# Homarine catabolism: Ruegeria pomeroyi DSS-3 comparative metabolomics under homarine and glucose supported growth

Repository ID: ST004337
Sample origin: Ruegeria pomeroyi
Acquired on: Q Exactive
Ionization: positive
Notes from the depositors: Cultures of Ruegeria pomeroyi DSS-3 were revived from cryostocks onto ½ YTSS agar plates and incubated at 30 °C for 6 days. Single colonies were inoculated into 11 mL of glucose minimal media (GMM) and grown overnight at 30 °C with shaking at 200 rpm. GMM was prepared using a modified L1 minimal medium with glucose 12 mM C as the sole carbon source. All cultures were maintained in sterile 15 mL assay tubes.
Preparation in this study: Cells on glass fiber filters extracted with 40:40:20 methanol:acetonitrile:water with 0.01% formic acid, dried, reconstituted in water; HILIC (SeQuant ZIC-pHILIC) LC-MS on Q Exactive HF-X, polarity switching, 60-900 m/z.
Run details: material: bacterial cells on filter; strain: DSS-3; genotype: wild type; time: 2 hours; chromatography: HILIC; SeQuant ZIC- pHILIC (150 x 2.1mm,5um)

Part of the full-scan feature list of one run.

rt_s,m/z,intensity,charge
82,392.192,1.2e7,1
82,408.223,4.9e6,1
82,442.338,2.5e6,1
82,396.296,2.1e6,-
82,440.322,1.6e6,-
82,99.045,1.2e6,-
82,92.037,1.0e6,-
82,496.275,9.0e5,-
82,433.219,4.4e5,-
82,243.183,3.4e5,2
83,368.264,3.3e5,-
83,412.291,3.2e5,1
83,362.200,1.8e5,-
84,83.061,2.4e6,1
84,338.145,4.5e5,-
84,516.293,3.1e5,-
85,98.072,2.9e5,-
85,325.126,2.2e5,-
86,588.287,3.6e5,-
86,343.100,1.7e5,-
87,514.286,5.9e6,1
87,364.197,4.0e6,1
87,382.280,2.0e6,1
87,361.197,9.8e5,-
87,394.197,3.8e5,-
87,308.243,3.0e5,-
87,470.260,2.9e5,1
87,366.285,1.9e5,-
87,410.203,1.7e5,-
87,366.176,1.7e5,-
88,320.170,4.7e7,1
88,338.254,4.2e6,1
88,384.296,2.8e6,1
88,348.202,2.0e6,1
88,338.217,1.2e6,1
88,316.212,1.2e6,1
88,303.144,8.4e5,1
88,352.233,2.7e5,-
88,398.275,2.7e5,-
88,308.207,1.9e5,-
88,352.197,1.8e5,-
89,324.202,1.6e6,1
89,177.055,2.2e5,-
89,512.271,1.8e5,-
90,149.023,6.6e5,-
90,367.269,4.9e5,-
91,322.222,2.9e5,-
92,338.181,2.8e6,1
92,324.238,1.5e6,1
92,223.097,2.7e5,-
93,530.280,2.5e5,-
93,293.138,2.4e5,-
93,336.165,2.4e5,-
94,309.227,8.3e5,1
94,326.254,4.5e5,1
94,340.233,2.8e5,1
94,310.222,1.8e5,-
96,99.045,2.1e6,1
96,322.186,8.0e5,1
96,294.155,5.4e5,1
96,287.149,3.9e5,1
96,220.146,2.1e5,-
96,400.291,2.0e5,-
96,354.249,2.0e5,-
97,249.133,2.7e6,1
97,350.218,3.0e5,1
97,294.191,2.8e5,-
98,266.160,4.9e6,1
98,251.185,4.8e5,1
98,150.128,3.4e5,-
98,217.107,3.1e5,-
98,460.275,2.8e5,1
98,228.196,2.4e5,-
98,299.110,2.0e5,-
98,199.181,1.9e5,-
98,244.191,1.8e5,-
98,226.180,1.7e5,-
100,163.133,6.0e5,1
100,352.160,2.3e5,1
102,118.065,3.4e5,-
103,171.149,6.4e5,1
103,223.118,2.4e5,-
103,195.123,2.1e5,-
103,476.307,2.1e5,-
104,240.144,3.8e5,1
104,432.281,3.1e5,1
104,383.104,3.4e5,1
104,196.170,2.0e5,-
108,99.092,7.5e5,1
108,388.254,3.7e5,1
108,156.138,3.4e5,1
108,100.076,2.0e5,-
108,193.144,1.9e5,-
110,184.170,1.1e6,1
110,267.144,2.3e5,1
111,344.228,3.6e5,1
111,284.170,3.2e5,1
115,300.202,2.4e5,1
120,272.186,2.1e5,1
120,296.170,2.0e5,1
